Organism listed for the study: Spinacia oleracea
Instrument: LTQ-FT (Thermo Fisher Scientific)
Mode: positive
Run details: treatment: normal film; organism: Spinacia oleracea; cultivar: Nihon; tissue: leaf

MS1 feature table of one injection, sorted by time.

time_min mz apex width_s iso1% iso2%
17.24 425.285 8.7e3 20 - -
17.24 381.036 7.8e3 28 - -
17.27 385.186 2.5e4 9 - -
17.33 255.091 2.6e4 9 - -
17.33 350.117 2.0e4 11 24 -
17.33 509.174 1.1e4 7 - -
17.33 921.428 9.6e3 22 - -
17.36 1123.682 1.5e4 167 - -
17.36 541.282 1.1e4 19 - -
17.39 552.865 1.5e4 24 - -
17.39 789.799 1.4e4 24 - -
17.39 425.278 1.1e4 19 - -
17.39 1105.703 1.0e4 27 - -
17.39 1382.113 9.8e3 18 - -
17.39 339.129 9.3e3 7 - -
17.39 368.576 8.4e3 47 - -
17.42 819.220 2.2e4 8 - -
17.42 614.293 1.7e4 25 - -
17.45 552.876 8.0e3 16 - -
17.52 656.745 2.4e4 9 - -
17.52 691.064 2.3e4 23 - -
17.52 352.139 1.5e4 9 - -
17.52 236.184 1.4e4 14 - -
17.52 656.544 1.2e4 9 64 -
17.52 657.345 1.1e4 9 - -
17.52 551.353 1.1e4 21 34 -
17.54 547.455 2.4e4 10 87 -
17.54 614.278 2.3e4 7 - -
17.54 547.287 2.0e4 10 144 -
17.54 656.945 2.0e4 8 - -
17.54 552.854 1.8e4 12 - -
17.54 780.287 1.7e4 7 - -
17.54 657.145 1.7e4 10 - -
17.54 425.272 1.6e4 17 - -
17.54 308.472 1.3e4 7 - -
17.54 411.671 1.0e4 8 - -
17.54 368.572 8.9e3 10 - -
17.57 205.097 2.8e4 6 - -
17.57 308.001 9.0e3 27 - -
17.60 552.837 1.2e4 8 - -
